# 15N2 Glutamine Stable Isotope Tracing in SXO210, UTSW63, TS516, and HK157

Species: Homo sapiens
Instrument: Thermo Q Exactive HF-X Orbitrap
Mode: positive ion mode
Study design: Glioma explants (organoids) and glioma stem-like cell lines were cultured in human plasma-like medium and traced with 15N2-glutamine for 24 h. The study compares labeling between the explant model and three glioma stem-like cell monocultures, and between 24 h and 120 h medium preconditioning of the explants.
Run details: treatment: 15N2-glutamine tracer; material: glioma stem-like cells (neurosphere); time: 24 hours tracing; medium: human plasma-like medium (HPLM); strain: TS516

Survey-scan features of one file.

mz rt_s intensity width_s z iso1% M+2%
224.849 65 4.1e5 4 - - -
376.258 66 2.6e6 6 1 23 -
635.487 66 1.9e6 5 2 67 -
577.445 66 1.5e6 5 2 78 -
693.529 66 1.5e6 5 1 23 -
606.466 66 1.5e6 7 2 61 -
664.508 66 1.4e6 5 2 90 -
722.549 66 9.2e5 7 2 68 -
548.927 66 7.9e5 5 - - -
751.571 66 7.7e5 7 2 102 -
519.404 66 7.5e5 5 2 70 -
702.504 66 4.6e5 8 - - -
490.383 66 4.2e5 7 2 62 -
837.529 67 4.1e6 6 1 50 14
158.153 67 1.5e6 6 - - -
679.435 67 1.5e6 16 1 38 -
780.588 67 6.1e5 7 2 57 -
393.284 67 6.0e5 5 - - -
732.606 67 5.4e5 16 - - -
104.107 69 5.1e7 7 - - -
114.066 69 4.9e6 6 - - -
171.148 69 2.1e6 5 - - -
86.096 69 1.7e6 5 - - -
74.096 69 8.1e5 5 - - -
118.122 69 7.9e5 5 - - -
452.372 71 3.9e5 18 1 42 -
426.357 73 1.7e7 22 - - -
703.573 73 1.3e7 11 1 39 -
428.372 73 2.8e6 21 1 28 -
454.387 73 7.4e5 18 - - -
330.335 73 6.7e5 26 - - -
675.541 73 6.1e5 13 1 42 -
706.593 73 3.8e5 16 - - -
356.351 73 3.7e5 11 - - -
424.341 74 1.1e6 23 - - -
427.360 76 4.0e6 16 1 11 -
790.557 76 5.3e5 32 1 52 -
427.388 76 5.0e5 21 - - -
258.278 76 3.9e5 22 - - -
400.341 77 9.6e6 29 1 21 -
172.132 77 7.3e5 10 - - -
399.357 77 5.0e5 36 1 36 -
522.354 77 5.0e5 40 1 33 -
109.101 77 4.7e5 13 - - -
130.159 78 1.7e6 21 - - -
122.096 78 6.4e5 9 - - -
290.268 80 1.3e7 23 1 11 1
398.325 80 5.3e6 33 1 19 -
89.071 80 8.6e5 13 - - -
388.253 80 5.0e5 15 1 16 -
326.377 81 6.1e5 24 1 25 -
344.227 82 6.4e5 15 - - -
84.081 84 1.0e6 8 - - -
360.361 84 4.2e5 26 - - -
298.346 85 1.1e6 33 1 20 -
300.200 85 4.3e5 16 - - -
283.174 89 4.8e5 15 - - -
114.091 90 3.4e6 5 - - -
75.055 90 3.1e6 8 - - -
230.247 90 6.7e5 25 1 17 -
239.148 91 1.1e6 10 - - -
333.333 91 4.0e5 36 - - -
114.091 95 2.1e7 5 1 4 -
274.273 95 1.7e6 38 - - -
371.326 95 1.5e6 39 1 25 -
268.263 95 1.2e6 37 - - -
496.338 95 9.4e5 45 1 26 -
372.310 96 3.9e6 39 1 19 -
75.055 96 3.4e6 6 - - -
370.294 96 1.9e6 42 - - -
332.330 96 1.8e6 37 - - -
141.113 96 1.5e6 15 - - -
114.091 97 2.2e7 6 1 3 -
195.122 98 2.6e6 8 1 5 -
371.297 100 3.9e5 43 - - -
89.071 101 1.3e6 32 - - -
270.314 101 5.0e5 46 1 19 -
373.061 103 9.5e5 9 1 18 8
357.087 103 8.0e5 8 1 13 -
160.042 104 5.5e6 10 1 4 2
75.055 104 3.7e6 8 - - -
146.081 104 7.2e5 8 - - -
114.037 104 4.7e5 9 - - -
176.070 105 3.2e6 9 1 6 -
335.105 105 3.1e6 10 1 12 3
171.112 106 4.3e5 88 - - -
112.112 108 8.1e5 40 - - -
282.278 109 5.3e5 32 1 19 -
304.299 111 2.2e7 49 1 18 1
343.295 111 5.2e6 29 1 15 2
240.232 111 4.2e6 29 - - -
83.060 112 2.1e6 14 - - -
151.096 112 1.1e6 7 - - -
168.122 112 5.0e5 6 - - -
173.078 113 4.5e5 7 - - -
88.075 114 1.6e6 54 1 4 -
75.055 115 4.0e6 16 - - -
226.179 115 2.1e6 8 1 9 -
244.190 115 1.1e6 8 1 12 -
266.172 115 4.3e5 8 1 14 -
284.330 116 6.0e5 44 - - -
344.278 116 5.0e5 33 - - -
212.095 118 3.8e6 52 - - -
89.071 122 2.9e6 7 - - -
123.054 122 1.0e6 5 - - -
75.055 123 3.4e6 13 - - -
206.138 123 1.7e6 6 1 6 -
275.195 123 4.2e5 8 - - -
123.055 127 1.2e8 7 1 0 -
124.058 127 7.0e6 7 1 1 -
80.049 127 7.6e5 8 - - -
298.096 131 4.6e5 22 - - -
123.055 135 3.3e7 8 - - -
88.075 137 1.4e6 15 - - -
75.055 142 3.6e6 4 - - -
75.055 143 4.2e6 14 - - -
141.113 143 2.3e6 20 - - -
83.060 143 1.8e6 20 - - -
88.076 144 1.6e6 8 - - -
89.071 144 1.6e6 20 - - -
75.055 145 3.6e6 5 - - -
83.060 150 1.8e6 6 - - -
75.055 151 3.4e6 6 - - -
75.055 155 3.8e6 6 - - -
141.113 155 2.0e6 8 - - -
130.159 155 1.8e6 42 - - -
88.076 155 1.6e6 9 - - -
393.172 156 6.3e6 77 1 15 -
130.159 157 1.7e6 4 - - -
167.092 157 4.5e5 19 1 7 -
75.055 158 3.3e6 9 - - -
171.149 162 5.8e5 36 - - -
141.113 164 2.2e6 25 - - -
130.159 164 1.9e6 11 - - -
212.095 165 4.0e6 34 - - -
118.086 165 1.2e6 21 - - -
83.060 166 2.0e6 21 - - -
170.081 166 1.2e6 6 - - -
88.076 171 1.5e6 9 - - -
170.081 176 3.0e6 15 1 4 -
75.055 177 3.0e6 8 - - -
75.055 181 3.4e6 12 - - -
130.159 181 2.0e6 7 - - -
83.060 181 1.8e6 7 - - -
355.062 182 4.9e5 25 1 17 -
122.081 182 4.3e5 135 - - -
212.095 183 4.2e6 155 1 5 -
88.076 183 1.5e6 25 - - -
75.055 184 3.3e6 16 - - -
171.149 185 5.6e5 18 - - -
171.112 189 3.9e5 23 - - -
130.159 192 2.1e6 5 - - -
83.060 192 1.9e6 13 - - -
75.055 193 3.1e6 5 - - -
134.081 197 1.9e6 5 - - -
130.159 198 2.0e6 6 - - -
83.060 198 1.9e6 8 - - -
83.060 200 2.0e6 8 - - -
89.071 200 1.6e6 8 - - -
171.112 200 3.7e5 26 - - -
231.062 202 3.0e6 179 - - -
75.055 203 3.3e6 8 - - -
134.081 203 3.0e6 11 1 2 -
83.060 203 2.1e6 9 - - -
88.112 203 6.2e5 80 - - -
114.091 205 1.1e6 109 - - -
75.055 207 3.4e6 5 - - -
171.149 207 5.4e5 47 - - -
83.060 209 1.9e6 7 - - -
75.055 210 3.3e6 5 - - -
75.055 212 3.3e6 4 - - -
89.071 213 1.7e6 18 - - -
75.055 214 3.3e6 4 - - -
83.060 214 1.9e6 13 - - -
141.113 218 2.2e6 33 - - -
88.076 218 1.4e6 7 - - -
88.112 218 5.8e5 9 - - -
75.055 222 3.0e6 5 - - -
89.071 223 1.7e6 6 - - -
75.055 224 3.0e6 7 - - -
130.159 225 1.8e6 20 - - -
75.055 226 3.0e6 9 - - -
75.055 227 2.7e6 4 - - -
89.071 227 1.8e6 9 - - -
118.122 231 1.2e6 6 - - -
83.060 232 1.9e6 42 - - -
75.055 233 2.7e6 7 - - -
118.086 234 1.2e6 55 - - -
86.096 234 3.8e5 9 - - -
170.128 236 3.8e5 49 - - -
75.055 239 2.7e6 6 - - -
89.071 239 1.6e6 6 - - -
118.123 242 5.0e6 5 - - -
75.055 242 2.7e6 13 - - -
89.071 242 1.8e6 5 - - -
118.122 244 5.5e6 5 1 4 -
130.159 244 1.5e6 9 - - -
86.096 244 8.6e5 11 1 5 -
153.063 245 3.9e5 62 - - -
101.071 246 5.1e5 8 - - -
